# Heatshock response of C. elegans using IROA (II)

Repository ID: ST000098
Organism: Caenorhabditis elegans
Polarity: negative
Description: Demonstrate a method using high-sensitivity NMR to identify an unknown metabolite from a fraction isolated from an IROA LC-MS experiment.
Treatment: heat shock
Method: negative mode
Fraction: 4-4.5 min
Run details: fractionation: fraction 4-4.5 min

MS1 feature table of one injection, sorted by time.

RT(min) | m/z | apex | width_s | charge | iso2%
0.88 | 142.9982 | 3.2e5 | 7 | - | -
0.88 | 233.0802 | 2.7e5 | 5 | - | -
0.88 | 136.9172 | 2.6e5 | 4 | - | -
0.88 | 98.9743 | 2.5e5 | 4 | - | -
0.88 | 257.0058 | 1.6e5 | 4 | - | -
0.88 | 232.0769 | 1.5e5 | 5 | - | -
0.88 | 186.9644 | 1.5e5 | 4 | - | -
0.88 | 98.9648 | 1.4e5 | 8 | - | -
0.88 | 97.9599 | 1.2e5 | 8 | - | -
0.88 | 178.8415 | 6.4e4 | 17 | - | -
0.89 | 323.0001 | 6.2e5 | 4 | - | -
0.89 | 378.9803 | 5.6e5 | 6 | 1 | -
0.89 | 321.9966 | 5.3e5 | 4 | - | -
0.89 | 300.0979 | 4.9e5 | 4 | - | -
0.89 | 116.9828 | 4.9e5 | 4 | - | -
0.89 | 80.9652 | 4.8e5 | 4 | - | -
0.89 | 267.0458 | 4.7e5 | 6 | - | -
0.89 | 294.0682 | 4.4e5 | 5 | - | -
0.89 | 361.0119 | 4.3e5 | 4 | - | -
0.89 | 217.0387 | 4.3e5 | 3 | - | -
0.89 | 520.0537 | 4.2e5 | 4 | - | -
0.89 | 181.8369 | 4.2e5 | 4 | - | -
0.89 | 530.0872 | 4.1e5 | 4 | - | -
0.89 | 529.0838 | 3.8e5 | 3 | - | -
0.89 | 361.0019 | 3.7e5 | 4 | - | -
0.89 | 523.0635 | 3.6e5 | 4 | - | -
0.89 | 179.8399 | 3.5e5 | 4 | - | -
0.89 | 385.0006 | 3.3e5 | 4 | - | -
0.89 | 359.9985 | 3.0e5 | 4 | - | -
0.89 | 360.0084 | 2.8e5 | 4 | - | -
0.89 | 157.8622 | 2.8e5 | 4 | - | -
0.89 | 266.0415 | 2.7e5 | 4 | - | -
0.89 | 383.9975 | 2.6e5 | 4 | - | -
0.89 | 358.9464 | 2.5e5 | 6 | - | -
0.89 | 229.0111 | 2.2e5 | 6 | - | -
0.89 | 324.9970 | 2.2e5 | 4 | - | -
0.89 | 166.9238 | 1.8e5 | 48 | - | -
0.89 | 193.0349 | 1.4e5 | 6 | - | -
0.89 | 320.9934 | 1.4e5 | 4 | - | -
0.89 | 103.0040 | 1.1e5 | 4 | - | -
0.89 | 189.8690 | 8.3e4 | 7 | - | -
0.91 | 309.1235 | 5.8e5 | 5 | - | -
0.91 | 122.0640 | 5.8e5 | 4 | - | -
0.91 | 242.0792 | 5.2e5 | 4 | - | -
0.91 | 159.9647 | 4.3e5 | 5 | - | -
0.91 | 204.0037 | 4.2e5 | 5 | - | -
0.91 | 244.0218 | 3.9e5 | 3 | - | -
0.91 | 119.0539 | 3.7e5 | 4 | - | -
0.91 | 277.0319 | 3.5e5 | 3 | - | -
0.91 | 378.9701 | 2.9e5 | 6 | - | -
0.91 | 124.9910 | 2.4e5 | 5 | - | -
0.91 | 266.0036 | 2.3e5 | 5 | - | -
0.91 | 384.9898 | 2.1e5 | 4 | - | -
0.91 | 184.9850 | 1.7e5 | 6 | - | -
0.91 | 364.9665 | 1.5e5 | 6 | - | -
0.91 | 547.0518 | 1.2e5 | 4 | - | -
0.91 | 72.9930 | 1.1e5 | 8 | - | -
0.91 | 241.0113 | 1.0e5 | 7 | - | -
0.91 | 383.9866 | 9.1e4 | 4 | - | -
0.91 | 96.9637 | 8.5e4 | 6 | - | -
0.93 | 327.0087 | 6.7e5 | 6 | 1 | -
0.93 | 181.9372 | 6.0e5 | 5 | - | -
0.93 | 180.0589 | 5.9e5 | 5 | - | -
0.93 | 247.0676 | 5.8e5 | 5 | - | -
0.93 | 230.0775 | 5.6e5 | 5 | - | -
0.93 | 303.1032 | 5.2e5 | 5 | - | -
0.93 | 128.0349 | 5.0e5 | 5 | - | -
0.93 | 197.9823 | 5.0e5 | 5 | - | -
0.93 | 101.0247 | 4.2e5 | 14 | - | -
0.93 | 226.0642 | 4.2e5 | 5 | - | -
0.93 | 113.0244 | 4.2e5 | 7 | - | -
0.93 | 183.0689 | 4.1e5 | 5 | - | -
0.93 | 244.0664 | 3.8e5 | 5 | - | -
0.93 | 119.0345 | 3.8e5 | 7 | - | -
0.93 | 92.0347 | 3.6e5 | 5 | - | -
0.93 | 319.0901 | 3.4e5 | 6 | - | -
0.93 | 161.0450 | 3.4e5 | 6 | - | -
0.93 | 332.0256 | 3.1e5 | 8 | - | -
0.93 | 350.0190 | 3.1e5 | 5 | - | -
0.93 | 308.1201 | 3.0e5 | 5 | - | -
0.93 | 198.9715 | 3.0e5 | 7 | - | -
0.93 | 182.0656 | 2.7e5 | 5 | - | -
0.93 | 121.9437 | 2.5e5 | 5 | - | -
0.93 | 229.0742 | 2.4e5 | 5 | - | -
0.93 | 143.0345 | 2.4e5 | 6 | - | -
0.93 | 246.0642 | 2.3e5 | 5 | - | -
0.93 | 123.0481 | 2.3e5 | 5 | - | -
0.93 | 133.0517 | 2.2e5 | 5 | - | -
0.93 | 201.0705 | 2.2e5 | 7 | - | -
0.93 | 227.0764 | 2.1e5 | 5 | - | -
0.93 | 265.9947 | 1.8e5 | 6 | - | -
0.93 | 181.9170 | 1.8e5 | 5 | - | -
0.93 | 167.0651 | 1.7e5 | 6 | - | -
0.93 | 90.0280 | 1.3e5 | 6 | - | -
0.93 | 166.0618 | 1.3e5 | 5 | - | -
0.93 | 132.0487 | 1.3e5 | 8 | - | -
0.93 | 71.0137 | 1.2e5 | 6 | - | -
0.93 | 122.0447 | 1.2e5 | 3 | - | -
0.93 | 129.0190 | 1.1e5 | 18 | - | -
0.93 | 170.9964 | 9.2e4 | 5 | - | -
